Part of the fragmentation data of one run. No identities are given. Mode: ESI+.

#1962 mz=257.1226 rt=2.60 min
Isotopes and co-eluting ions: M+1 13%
80.0501 : 9.7
81.0566 : 9.7
82.0669 : 26.1
96.0454 : 9.7
108.0493 : 82.2
125.0757 : 100.0
126.0852 : 9.7
149.0292 : 16.2
240.0948 : 68.3
257.1215 : 32.0

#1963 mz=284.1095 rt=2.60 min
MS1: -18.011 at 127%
73.0289 : 3.8
89.0580 : 3.8
100.0769 : 3.8
131.0440 : 3.8
136.0656 : 100.0
148.0665 : 5.6
192.0562 : 3.8
240.0970 : 3.8
257.1102 : 3.8
266.0953 : 5.6

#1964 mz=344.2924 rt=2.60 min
60.0806 : 10.3
85.0303 : 100.0
88.0423 : 5.1
98.9888 : 5.1
136.0639 : 5.1
144.1038 : 5.1
183.1883 : 5.1
241.2329 : 5.1
285.2212 : 5.1
344.2953 : 10.3

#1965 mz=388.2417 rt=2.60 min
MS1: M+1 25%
71.0880 : 19.7
85.0303 : 26.2
101.0662 : 19.7
129.0566 : 73.3
210.1926 : 80.5
251.1509 : 38.6
268.1810 : 100.0
285.2283 : 47.5
296.1807 : 19.7
345.2243 : 19.7

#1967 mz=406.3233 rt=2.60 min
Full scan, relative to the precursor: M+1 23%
60.0817 : 27.3
85.0329 : 78.7
86.0976 : 34.1
125.0018 : 65.9
136.0672 : 20.5
137.0740 : 20.5
138.0613 : 20.5
184.0776 : 34.1
398.3318 : 82.8
406.3205 : 100.0

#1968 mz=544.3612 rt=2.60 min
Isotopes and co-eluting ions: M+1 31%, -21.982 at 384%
184.0795 : 100.0
485.2862 : 3.0
544.3558 : 6.5

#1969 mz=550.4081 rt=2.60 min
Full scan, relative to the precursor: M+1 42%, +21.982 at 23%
86.0963 : 3.7
184.0815 : 100.0
367.3264 : 3.7
369.1414 : 3.7
485.2893 : 3.7
526.3549 : 3.7
544.3558 : 7.4
550.4123 : 12.2

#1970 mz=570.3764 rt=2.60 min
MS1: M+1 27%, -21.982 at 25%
184.0795 : 100.0
185.0839 : 4.9
238.9616 : 3.2
550.4222 : 3.2
552.3726 : 4.9
570.3695 : 12.8

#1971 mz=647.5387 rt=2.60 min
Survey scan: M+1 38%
184.0795 : 100.0
570.3796 : 5.2
647.5398 : 8.8

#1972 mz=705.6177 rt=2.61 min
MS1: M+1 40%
184.0815 : 100.0
185.0858 : 6.3
705.6165 : 14.9

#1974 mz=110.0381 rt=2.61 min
42.0123 : 42.8
42.9881 : 42.8
56.0524 : 50.0
66.0373 : 100.0
72.0486 : 50.0
82.0427 : 50.0
83.0617 : 100.0
93.0473 : 100.0
94.9083 : 50.0
106.9187 : 50.0

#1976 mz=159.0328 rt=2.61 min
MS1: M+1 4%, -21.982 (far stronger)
55.0312 : 19.1
67.0311 : 10.3
82.0415 : 32.6
83.0258 : 2.7
92.0266 : 18.6
94.0437 : 31.5
110.0393 : 100.0
119.0379 : 92.7
120.0213 : 6.3
137.0509 : 65.7

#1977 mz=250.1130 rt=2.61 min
44.0496 : 7.5
86.0715 : 4.4
114.0707 : 100.0

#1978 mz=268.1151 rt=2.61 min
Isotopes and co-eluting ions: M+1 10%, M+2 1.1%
136.0672 : 100.0

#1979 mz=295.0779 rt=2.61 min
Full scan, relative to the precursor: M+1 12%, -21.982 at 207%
136.0656 : 100.0
159.0326 : 17.3

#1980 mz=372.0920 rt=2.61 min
60.0817 : 8.8
85.0316 : 96.6
136.0672 : 100.0
144.1055 : 2.6
159.0344 : 3.2
191.0234 : 3.2
211.2105 : 3.2
313.2461 : 6.6

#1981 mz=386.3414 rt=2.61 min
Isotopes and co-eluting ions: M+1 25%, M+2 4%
60.0839 : 7.6
85.0303 : 100.0
95.0905 : 3.0
136.0656 : 12.7
144.1156 : 3.0
191.0195 : 3.0
313.2486 : 3.0
327.2665 : 6.1
372.3263 : 7.6

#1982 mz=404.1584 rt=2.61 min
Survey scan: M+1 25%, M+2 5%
136.0656 : 100.0
268.1143 : 17.1

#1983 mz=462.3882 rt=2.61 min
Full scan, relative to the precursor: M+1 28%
136.0656 : 100.0
268.1189 : 23.4
341.0226 : 2.2
462.3928 : 7.6

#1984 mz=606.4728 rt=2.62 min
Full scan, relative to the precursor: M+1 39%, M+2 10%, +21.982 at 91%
56.9981 : 3.0
86.0950 : 6.1
104.1109 : 48.5
123.1640 : 3.0
125.0034 : 6.1
129.0247 : 3.0
184.0815 : 33.7
462.3928 : 12.2
588.4777 : 12.2
606.4777 : 100.0

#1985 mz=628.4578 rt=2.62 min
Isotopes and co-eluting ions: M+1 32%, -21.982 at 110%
86.1015 : 2.2
88.9798 : 2.2
104.1080 : 31.5
184.0795 : 44.0
569.3798 : 4.4
588.4811 : 4.4
591.5568 : 4.4
606.4777 : 15.9
610.4365 : 6.6
628.4602 : 100.0

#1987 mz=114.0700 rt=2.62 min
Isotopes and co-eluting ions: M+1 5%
43.0305 : 10.2
44.0514 : 100.0
114.0677 : 2.3

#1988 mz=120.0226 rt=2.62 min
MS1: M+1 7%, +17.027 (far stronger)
43.0323 : 12.8
44.0505 : 100.0
52.0169 : 25.7
56.0566 : 12.8
58.0651 : 25.7
59.0739 : 12.8
65.0383 : 25.7
74.0606 : 25.7
77.0423 : 38.5
114.0692 : 25.7

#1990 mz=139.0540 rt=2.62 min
55.0302 : 19.8
67.0334 : 5.9
82.0427 : 24.5
92.0266 : 12.5
94.0423 : 38.5
110.0378 : 72.7
112.0400 : 6.8
119.0379 : 100.0
137.0509 : 78.5
139.0572 : 5.8

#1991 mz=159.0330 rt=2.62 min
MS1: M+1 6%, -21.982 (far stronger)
74.9558 : 16.6
76.9313 : 66.4
78.0571 : 16.6
93.8720 : 16.6
112.0430 : 33.2
115.0590 : 33.2
117.0605 : 33.2
121.0427 : 33.2
130.0692 : 100.0
139.0589 : 33.2

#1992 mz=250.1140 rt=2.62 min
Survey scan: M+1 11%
44.0514 : 7.2
86.0741 : 4.4
114.0707 : 100.0

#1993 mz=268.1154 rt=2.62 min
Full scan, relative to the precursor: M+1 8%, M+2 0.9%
136.0672 : 100.0

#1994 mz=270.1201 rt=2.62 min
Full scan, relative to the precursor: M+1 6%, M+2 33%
136.0672 : 100.0
137.0707 : 4.4

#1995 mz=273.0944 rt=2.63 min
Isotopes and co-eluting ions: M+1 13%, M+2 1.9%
137.0509 : 100.0

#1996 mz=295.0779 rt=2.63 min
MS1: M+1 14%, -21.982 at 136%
136.0656 : 3.8
137.0509 : 75.2
159.0326 : 100.0

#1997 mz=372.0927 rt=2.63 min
60.0817 : 8.0
85.0303 : 100.0
136.0639 : 61.7
144.1054 : 2.4
159.0326 : 5.0
211.2126 : 4.1
313.2486 : 5.5
372.0931 : 2.2

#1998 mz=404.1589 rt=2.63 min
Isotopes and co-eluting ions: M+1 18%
136.0672 : 100.0
268.1143 : 19.4

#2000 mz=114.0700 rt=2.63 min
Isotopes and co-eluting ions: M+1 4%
43.0314 : 12.8
44.0514 : 100.0
114.0692 : 2.6

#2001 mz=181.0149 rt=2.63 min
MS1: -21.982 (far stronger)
43.0305 : 16.0
44.0524 : 34.7
45.0457 : 10.6
54.9875 : 21.3
65.0678 : 5.3
72.0462 : 10.6
95.9503 : 10.6
98.9762 : 100.0
114.0692 : 30.9
124.1156 : 10.6

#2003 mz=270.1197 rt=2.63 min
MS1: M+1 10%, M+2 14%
114.0692 : 14.6
136.0656 : 100.0
137.0690 : 28.4
138.0696 : 15.5

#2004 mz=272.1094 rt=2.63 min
136.0656 : 100.0

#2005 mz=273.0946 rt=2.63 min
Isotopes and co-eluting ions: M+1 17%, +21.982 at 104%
136.0656 : 2.2
137.0509 : 100.0

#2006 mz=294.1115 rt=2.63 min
136.0672 : 20.4
137.0509 : 100.0

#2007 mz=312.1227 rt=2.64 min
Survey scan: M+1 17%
55.0187 : 4.0
97.0285 : 4.0
119.0364 : 4.0
136.0639 : 100.0
137.0690 : 4.0
141.0430 : 6.0
159.0663 : 4.0
204.0000 : 4.0

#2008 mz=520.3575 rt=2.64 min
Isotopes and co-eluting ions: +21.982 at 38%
45.9739 : 3.6
83.9169 : 3.6
86.0989 : 3.6
96.9219 : 3.6
104.1095 : 14.3
131.0745 : 3.6
133.0870 : 3.6
133.8842 : 3.6
136.0623 : 28.1
184.0814 : 100.0

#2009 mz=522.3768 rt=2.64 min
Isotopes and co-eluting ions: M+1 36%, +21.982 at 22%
184.0795 : 100.0
522.3740 : 3.9

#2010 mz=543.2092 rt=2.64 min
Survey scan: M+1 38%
136.0672 : 85.3
184.0814 : 100.0
185.0838 : 3.5
276.0958 : 5.9
360.1246 : 3.5
390.1309 : 6.5
408.1526 : 49.1
504.3551 : 3.5
522.3740 : 9.7
543.2087 : 4.7

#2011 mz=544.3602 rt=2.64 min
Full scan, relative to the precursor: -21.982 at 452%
86.0989 : 6.6
136.0639 : 13.8
146.9826 : 17.4
184.0795 : 100.0
339.2989 : 7.8
408.1469 : 13.9
409.1555 : 6.6
485.2892 : 50.0
526.3516 : 2.9
544.3590 : 40.0

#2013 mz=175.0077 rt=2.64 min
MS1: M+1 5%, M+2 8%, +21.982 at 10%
42.0341 : 9.6
44.0514 : 9.6
57.0840 : 9.6
70.0690 : 19.1
74.9290 : 9.6
83.0488 : 9.6
104.0534 : 19.1
130.0691 : 47.8
132.0496 : 100.0
157.0818 : 19.1

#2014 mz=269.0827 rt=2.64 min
136.0670 : 89.9
137.0689 : 100.0

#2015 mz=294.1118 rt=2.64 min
136.0654 : 72.8
137.0689 : 100.0
181.0166 : 2.4

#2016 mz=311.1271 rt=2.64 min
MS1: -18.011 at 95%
57.0691 : 4.8
57.9066 : 9.7
71.0073 : 4.8
74.9314 : 4.8
130.0691 : 14.5
136.0638 : 100.0
137.0458 : 9.7
140.0449 : 9.7
175.0035 : 19.4
254.2672 : 9.7

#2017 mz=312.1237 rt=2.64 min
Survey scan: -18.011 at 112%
97.0312 : 3.1
99.0251 : 3.1
101.0449 : 3.1
113.0417 : 3.1
136.0670 : 100.0
141.0445 : 3.1
159.0555 : 4.6
175.0091 : 3.1

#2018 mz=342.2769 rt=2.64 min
60.0805 : 11.5
81.0692 : 2.9
85.0302 : 100.0
110.9728 : 5.8
136.0621 : 14.4
162.1186 : 5.8
163.1527 : 5.8
181.1546 : 5.8
283.1951 : 5.8
342.2769 : 11.5

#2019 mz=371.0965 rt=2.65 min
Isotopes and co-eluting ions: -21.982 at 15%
60.0816 : 4.8
71.0903 : 4.8
73.0276 : 4.8
85.0328 : 16.2
86.0323 : 4.8
111.0498 : 7.1
119.0362 : 4.8
129.0645 : 7.1
136.0654 : 100.0
190.0280 : 9.5

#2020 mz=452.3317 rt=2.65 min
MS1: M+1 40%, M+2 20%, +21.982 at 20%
86.0988 : 12.5
104.1108 : 55.7
125.0033 : 8.3
136.0670 : 16.6
181.0336 : 8.3
184.0793 : 12.5
240.1011 : 25.3
371.0822 : 8.3
422.2177 : 8.3
452.3269 : 100.0

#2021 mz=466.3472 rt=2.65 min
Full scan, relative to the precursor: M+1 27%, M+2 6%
86.0975 : 12.5
104.1094 : 31.1
125.0001 : 3.4
181.0298 : 4.6
184.0774 : 12.0
240.1054 : 14.5
294.3258 : 4.6
301.1569 : 2.3
452.3299 : 6.4
466.3475 : 100.0

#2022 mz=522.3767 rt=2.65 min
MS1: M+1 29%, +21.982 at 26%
184.0812 : 100.0
522.3798 : 3.7

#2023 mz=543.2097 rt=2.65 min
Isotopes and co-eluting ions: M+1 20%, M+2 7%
136.0638 : 71.8
137.0705 : 3.1
184.0774 : 100.0
185.0836 : 3.1
276.1048 : 5.1
294.1112 : 4.1
390.1360 : 10.2
408.1465 : 74.5
522.3702 : 7.0
543.2048 : 4.1

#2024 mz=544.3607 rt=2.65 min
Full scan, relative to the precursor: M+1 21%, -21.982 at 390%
86.0975 : 13.4
104.1094 : 7.5
136.0654 : 28.1
146.9859 : 70.8
184.0793 : 87.8
339.2960 : 22.0
408.1493 : 12.3
409.1579 : 19.6
485.2794 : 100.0
544.3551 : 72.0

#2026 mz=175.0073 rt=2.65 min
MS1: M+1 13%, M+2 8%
50.0224 : 5.8
70.0666 : 5.8
88.0779 : 5.8
103.0524 : 5.8
104.0606 : 5.8
107.0494 : 5.8
130.0691 : 100.0
132.0480 : 56.5
157.0800 : 11.6
158.0627 : 11.6

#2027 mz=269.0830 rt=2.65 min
136.0670 : 85.2
137.0689 : 100.0

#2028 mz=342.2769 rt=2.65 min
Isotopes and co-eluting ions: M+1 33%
85.0289 : 12.7
119.0362 : 2.2
136.0670 : 88.1
137.0689 : 100.0

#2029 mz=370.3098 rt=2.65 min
57.0351 : 4.1
60.0816 : 8.2
69.0703 : 4.1
85.0302 : 100.0
95.0863 : 4.1
135.1163 : 4.1
144.1104 : 4.1
191.1864 : 4.1
311.2343 : 8.2
370.3138 : 11.7

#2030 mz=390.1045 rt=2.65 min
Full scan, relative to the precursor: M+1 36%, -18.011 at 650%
84.8890 : 3.3
85.0302 : 6.6
97.0298 : 6.6
122.9970 : 3.3
136.0654 : 100.0
137.0705 : 3.3
159.0324 : 6.6
178.0808 : 3.3
190.9999 : 3.3
263.1071 : 3.3

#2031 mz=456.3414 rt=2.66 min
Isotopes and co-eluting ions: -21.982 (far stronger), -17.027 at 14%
63.0376 : 5.1
82.9361 : 5.1
86.1001 : 20.3
114.0721 : 5.1
136.0621 : 10.1
146.9825 : 10.1
303.2628 : 10.1
382.9714 : 10.1
397.2662 : 100.0
456.3380 : 15.2

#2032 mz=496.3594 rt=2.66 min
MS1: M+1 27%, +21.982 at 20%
184.0793 : 100.0

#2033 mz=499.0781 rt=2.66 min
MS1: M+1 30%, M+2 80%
86.0988 : 17.4
136.0523 : 17.4
161.0360 : 17.4
184.0851 : 100.0
210.1923 : 17.4
230.0540 : 17.4
300.1553 : 17.4
307.2036 : 17.4
309.9958 : 17.4
496.3509 : 34.7

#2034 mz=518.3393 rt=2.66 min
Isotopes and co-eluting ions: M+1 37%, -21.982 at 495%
85.0302 : 14.1
86.1053 : 14.1
136.0687 : 28.1
146.9859 : 70.2
159.0643 : 28.1
184.0736 : 28.1
268.1117 : 28.1
313.2806 : 28.1
459.2728 : 100.0
518.3372 : 42.1

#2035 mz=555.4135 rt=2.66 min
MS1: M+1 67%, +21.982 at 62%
76.1063 : 4.2
89.0632 : 4.2
125.0017 : 4.2
127.8460 : 4.2
129.8800 : 4.2
184.0793 : 100.0
194.9924 : 4.2
234.1240 : 4.2
246.1953 : 4.2
268.1163 : 4.2

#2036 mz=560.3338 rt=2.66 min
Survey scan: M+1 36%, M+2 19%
104.1094 : 16.9
112.8983 : 8.5
136.0654 : 12.7
153.0324 : 8.5
162.9589 : 37.6
184.0831 : 12.7
293.1070 : 8.5
425.1770 : 8.5
501.2599 : 100.0
560.3309 : 40.3

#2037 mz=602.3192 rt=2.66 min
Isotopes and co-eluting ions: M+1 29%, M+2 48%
50.0790 : 5.4
86.0962 : 5.4
104.1108 : 10.9
184.0812 : 21.7
390.0667 : 10.9
485.2887 : 31.8
501.2505 : 16.3
544.0535 : 10.9
544.3649 : 100.0
602.3136 : 16.3

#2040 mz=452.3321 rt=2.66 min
86.0727 : 10.1
104.1093 : 8.1
114.0706 : 100.0
181.0298 : 2.7
184.0812 : 2.7
240.1119 : 2.7
452.3358 : 19.8

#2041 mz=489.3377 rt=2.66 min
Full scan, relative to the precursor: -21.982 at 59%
45.9119 : 9.0
84.9279 : 9.0
89.0658 : 9.0
114.0691 : 100.0
159.0270 : 9.0
177.0807 : 9.0
181.0165 : 17.9
184.0774 : 17.9
201.0716 : 9.0
452.3358 : 44.8

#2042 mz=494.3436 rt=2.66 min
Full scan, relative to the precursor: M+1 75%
86.0962 : 3.3
104.1108 : 8.2
136.0703 : 4.9
184.0812 : 100.0

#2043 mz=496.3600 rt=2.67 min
104.1079 : 2.9
184.0774 : 100.0
494.3802 : 2.3
496.3602 : 6.4

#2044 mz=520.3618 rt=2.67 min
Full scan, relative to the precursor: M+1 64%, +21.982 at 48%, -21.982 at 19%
86.0962 : 3.2
104.1108 : 2.1
114.0676 : 2.1
125.0048 : 2.1
133.0900 : 2.1
136.0686 : 6.4
184.0831 : 100.0
258.1114 : 2.1
496.3508 : 2.1
520.3580 : 5.3

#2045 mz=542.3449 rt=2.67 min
86.0962 : 4.8
136.0654 : 100.0
146.9807 : 7.3
184.0774 : 85.7
275.1015 : 7.3
349.1517 : 4.8
389.1456 : 12.1
407.1532 : 67.8
483.2660 : 18.6
542.3468 : 9.7

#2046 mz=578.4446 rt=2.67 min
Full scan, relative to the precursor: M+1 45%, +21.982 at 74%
86.0975 : 7.5
104.1079 : 50.7
136.0654 : 15.1
184.0774 : 50.7
407.1646 : 7.5
483.2598 : 7.5
519.3391 : 11.3
542.3304 : 11.3
560.4338 : 11.3
578.4524 : 100.0

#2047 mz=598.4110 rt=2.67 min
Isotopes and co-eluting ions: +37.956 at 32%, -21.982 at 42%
86.0975 : 3.2
104.1093 : 61.5
125.0017 : 2.4
184.0812 : 61.8
258.1249 : 1.6
262.0527 : 1.6
539.3334 : 2.4
578.4490 : 4.0
580.3976 : 11.4
598.4085 : 100.0

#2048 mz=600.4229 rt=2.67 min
83.9451 : 4.0
104.1093 : 49.5
114.0736 : 4.0
184.0774 : 56.2
262.0595 : 15.6
541.3425 : 10.7
542.3370 : 8.0
582.4070 : 10.0
598.4085 : 16.7
600.4214 : 100.0

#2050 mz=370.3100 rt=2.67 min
60.0816 : 9.5
71.0879 : 2.7
85.0302 : 100.0
89.0605 : 2.7
95.0918 : 2.7
135.1195 : 4.1
136.0637 : 2.7
144.1103 : 4.1
311.2367 : 4.1
370.3055 : 23.9

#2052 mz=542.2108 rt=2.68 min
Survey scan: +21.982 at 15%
86.0962 : 5.5
136.0654 : 100.0
146.9875 : 8.7
184.0793 : 58.2
275.1015 : 6.9
389.1428 : 6.9
407.1504 : 76.5
483.2660 : 24.2
494.3802 : 6.9
542.2126 : 6.9

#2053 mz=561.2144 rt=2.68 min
40.0579 : 9.0
136.0654 : 100.0
162.9607 : 13.5
178.0807 : 18.0
268.1139 : 13.5
294.1136 : 94.6
408.1492 : 13.5
426.1627 : 32.8
483.2660 : 13.5
502.2483 : 22.5

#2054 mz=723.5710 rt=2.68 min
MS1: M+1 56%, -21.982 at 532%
54.9384 : 1.9
86.0975 : 4.9
146.9824 : 1.9
180.0120 : 1.0
184.0793 : 3.9
526.2864 : 1.9
540.4960 : 7.0
587.5908 : 2.9
664.4924 : 33.5
723.5728 : 100.0

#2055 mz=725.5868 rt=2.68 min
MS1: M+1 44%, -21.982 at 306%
86.1027 : 5.0
240.0814 : 3.3
347.0174 : 5.0
458.9083 : 3.3
518.1068 : 3.3
542.5137 : 8.8
664.4996 : 8.3
666.5045 : 38.0
723.5690 : 24.8
725.5853 : 100.0

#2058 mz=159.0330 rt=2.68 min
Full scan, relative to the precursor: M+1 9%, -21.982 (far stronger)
55.0301 : 19.6
65.0156 : 2.8
67.0299 : 4.5
82.0414 : 13.1
92.0279 : 9.8
94.0422 : 16.8
110.0392 : 64.2
119.0393 : 100.0
120.0211 : 8.3
137.0508 : 62.8

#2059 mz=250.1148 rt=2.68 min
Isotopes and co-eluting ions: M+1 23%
44.0505 : 7.5
86.0740 : 4.4
114.0691 : 100.0

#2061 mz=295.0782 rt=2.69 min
119.0378 : 4.2
136.0670 : 100.0
159.0324 : 7.6

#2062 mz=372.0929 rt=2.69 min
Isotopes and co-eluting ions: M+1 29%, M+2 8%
136.0654 : 100.0
159.0289 : 2.5
191.0232 : 5.3

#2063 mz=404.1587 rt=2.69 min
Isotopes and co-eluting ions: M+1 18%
136.0670 : 100.0
268.1162 : 20.8

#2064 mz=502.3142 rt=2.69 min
136.0670 : 100.0
268.1140 : 27.1
361.2852 : 3.1
443.2743 : 2.6

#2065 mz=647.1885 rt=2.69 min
136.0654 : 73.7
184.0793 : 9.1
346.3737 : 2.9
361.2879 : 4.3
494.1054 : 2.9
510.5437 : 2.9
511.1313 : 2.9
512.1231 : 100.0
531.3411 : 2.9
647.1850 : 19.3

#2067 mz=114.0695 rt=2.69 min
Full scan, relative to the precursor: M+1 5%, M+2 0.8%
43.0313 : 14.0
44.0523 : 100.0
114.0691 : 2.1

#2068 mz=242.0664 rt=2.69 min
43.0184 : 2.0
44.0505 : 2.0
86.0727 : 2.0
91.0557 : 2.0
114.0721 : 2.0
118.0707 : 10.7
119.0746 : 10.6
154.0459 : 100.0
200.0547 : 2.7

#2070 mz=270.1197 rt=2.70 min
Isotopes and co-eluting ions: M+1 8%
136.0654 : 100.0
137.0689 : 10.1
138.0727 : 4.2

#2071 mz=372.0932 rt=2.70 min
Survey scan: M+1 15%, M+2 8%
136.0670 : 100.0
137.0656 : 4.3
138.0727 : 2.0
177.0097 : 2.0
191.0251 : 6.5

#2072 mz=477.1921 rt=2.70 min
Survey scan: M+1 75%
68.9815 : 9.4
85.0276 : 9.4
110.0790 : 9.4
114.0706 : 9.4
136.0638 : 100.0
189.0162 : 9.4
210.0864 : 14.1
268.1117 : 67.4
361.1650 : 9.4
444.0143 : 9.4

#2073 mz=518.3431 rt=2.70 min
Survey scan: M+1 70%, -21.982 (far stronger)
71.0737 : 11.6
86.0949 : 23.1
136.0621 : 52.7
146.9842 : 61.6
184.0793 : 40.2
210.0864 : 11.6
268.1162 : 23.1
313.2831 : 37.5
409.3796 : 11.6
459.2698 : 100.0

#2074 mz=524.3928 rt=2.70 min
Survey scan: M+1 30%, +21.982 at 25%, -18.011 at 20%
86.1027 : 3.1
104.1108 : 74.2
184.0812 : 100.0
185.0856 : 6.9
186.0830 : 3.8
341.3260 : 3.1
459.2788 : 2.3
506.3701 : 14.7
518.3596 : 3.1
524.3925 : 79.4

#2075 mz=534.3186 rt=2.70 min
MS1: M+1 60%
68.0811 : 6.9
86.0988 : 44.9
104.1108 : 34.3
162.9607 : 34.3
184.0831 : 34.1
268.1186 : 13.7
475.2362 : 40.1
506.3765 : 34.3
524.3860 : 100.0
534.3158 : 42.3

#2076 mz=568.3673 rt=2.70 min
64.9080 : 2.5
86.1014 : 5.1
104.1065 : 18.2
184.0755 : 100.0
400.1313 : 5.1
432.3707 : 7.6
433.1366 : 7.6
475.2423 : 7.6
509.2775 : 5.1
550.3589 : 10.2

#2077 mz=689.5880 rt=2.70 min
86.0975 : 4.7
125.0064 : 9.3
136.0621 : 4.7
150.9947 : 4.7
184.0793 : 100.0
268.1140 : 9.3
550.3655 : 14.0
554.1536 : 9.3
568.3501 : 14.0
671.5757 : 9.3

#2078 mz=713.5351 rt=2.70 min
184.0850 : 55.5
285.0666 : 27.7
338.0649 : 69.3
340.0652 : 55.5
342.0559 : 27.7
444.0795 : 27.7
448.0807 : 27.7
529.8519 : 27.7
654.4595 : 74.9
713.5259 : 100.0

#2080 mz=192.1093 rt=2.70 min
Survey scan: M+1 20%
77.0174 : 50.0
91.0329 : 50.0
93.0539 : 50.0
103.0580 : 50.0
106.0672 : 50.0
119.0408 : 100.0
120.0888 : 100.0
146.0586 : 50.0
149.0564 : 50.0
180.0082 : 50.0

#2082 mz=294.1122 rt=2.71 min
99.0278 : 2.4
113.0432 : 5.0
136.0653 : 100.0

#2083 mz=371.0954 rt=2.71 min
111.0468 : 3.0
112.0532 : 17.0
121.9968 : 2.2
129.0628 : 2.2
136.0653 : 100.0
190.0279 : 3.0

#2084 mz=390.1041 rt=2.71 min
97.0311 : 3.4
112.0532 : 5.0
129.0596 : 3.4
136.0669 : 100.0
371.0982 : 3.4

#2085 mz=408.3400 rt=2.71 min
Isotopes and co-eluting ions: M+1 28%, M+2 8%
60.0827 : 6.0
71.0724 : 4.4
86.0988 : 49.3
98.9887 : 4.4
104.1093 : 2.2
125.0016 : 49.4
136.0637 : 6.6
166.0682 : 4.4
184.0773 : 44.5
408.3393 : 100.0

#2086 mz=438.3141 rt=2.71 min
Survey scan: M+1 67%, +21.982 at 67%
44.0542 : 9.6
89.0379 : 9.6
104.1107 : 9.6
125.0032 : 19.1
181.0146 : 9.6
184.0792 : 28.7
266.2898 : 57.2
284.3100 : 19.1
408.3393 : 100.0
438.3141 : 28.7

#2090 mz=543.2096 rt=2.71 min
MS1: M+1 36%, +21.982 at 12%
136.0653 : 100.0
137.0671 : 2.1
184.0754 : 5.3
276.0999 : 6.0
350.1449 : 7.4
360.1320 : 3.4
390.1358 : 10.3
408.1490 : 99.1
508.4085 : 2.7
543.2143 : 2.7

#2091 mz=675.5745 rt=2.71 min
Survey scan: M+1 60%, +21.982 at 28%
136.0653 : 2.5
184.0811 : 100.0
408.1405 : 4.2

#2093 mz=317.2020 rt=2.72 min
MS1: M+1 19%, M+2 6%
95.0890 : 28.1
97.0131 : 34.5
147.0846 : 30.3
196.1775 : 85.5
237.1398 : 36.4
254.1662 : 100.0
271.1900 : 12.2
272.1815 : 36.7
300.1795 : 29.7
317.2054 : 20.9

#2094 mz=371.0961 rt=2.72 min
111.0453 : 2.6
112.0532 : 17.5
129.0596 : 4.1
136.0669 : 100.0
190.0260 : 6.4

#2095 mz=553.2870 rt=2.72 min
86.1001 : 20.5
104.1107 : 53.8
105.1112 : 16.4
120.0842 : 69.6
136.0637 : 45.9
184.0792 : 100.0
185.0778 : 16.4
321.1397 : 93.3
362.2206 : 26.0
535.4075 : 16.4

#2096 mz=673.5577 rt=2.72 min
86.1001 : 2.7
184.0830 : 100.0
553.4158 : 2.7
673.5543 : 12.9

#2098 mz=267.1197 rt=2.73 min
43.0571 : 3.2
73.0300 : 6.4
99.0474 : 25.2
109.0418 : 4.8
117.0633 : 8.1
133.0526 : 4.8
134.0401 : 14.5
136.0702 : 10.6
151.0671 : 100.0
177.0824 : 8.7

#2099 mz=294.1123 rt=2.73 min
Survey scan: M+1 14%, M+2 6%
99.0292 : 2.1
113.0461 : 4.5
136.0653 : 100.0
137.0687 : 2.1
151.0636 : 4.5

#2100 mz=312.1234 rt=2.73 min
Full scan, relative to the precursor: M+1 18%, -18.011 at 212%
57.0330 : 2.1
71.0120 : 2.1
99.0236 : 2.1
101.0462 : 2.1
119.0423 : 3.2
136.0669 : 100.0
175.1186 : 2.1
312.1197 : 2.1

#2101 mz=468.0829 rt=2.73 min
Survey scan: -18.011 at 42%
54.9269 : 2.2
97.0283 : 4.4
104.1107 : 4.4
136.0653 : 100.0
178.0787 : 4.4
184.0772 : 30.5
278.9867 : 4.4
327.3014 : 4.4
372.0896 : 6.5
468.0815 : 6.5

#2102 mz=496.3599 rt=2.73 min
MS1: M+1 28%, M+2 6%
184.0791 : 100.0

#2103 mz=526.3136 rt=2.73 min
93.0715 : 3.3
104.1078 : 25.4
105.1126 : 4.4
184.0810 : 100.0
185.0854 : 8.0
186.0867 : 6.3
313.2852 : 4.4
385.2874 : 29.2
496.3535 : 5.5
508.3861 : 4.4

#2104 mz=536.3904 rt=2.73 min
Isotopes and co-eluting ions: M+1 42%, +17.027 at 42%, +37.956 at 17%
86.1000 : 4.3
104.1078 : 49.7
136.0653 : 4.3
184.0791 : 100.0
281.0562 : 19.5
385.2874 : 7.1
415.0602 : 8.4
518.3815 : 11.6
526.3989 : 7.1
536.3899 : 46.8

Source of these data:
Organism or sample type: Homo sapiens
MS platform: ABI Sciex 6600 TripleTOF
Preparation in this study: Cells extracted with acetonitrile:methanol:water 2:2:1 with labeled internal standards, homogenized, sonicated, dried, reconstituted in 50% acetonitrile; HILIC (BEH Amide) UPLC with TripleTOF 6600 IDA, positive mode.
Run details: genotype: wild type; material: breast cancer cells; strain: MCF-7; chromatography: Reversed phase; ACQUITY UPLC BEH Amide (100 x 2.1mm,1.7um)
Study: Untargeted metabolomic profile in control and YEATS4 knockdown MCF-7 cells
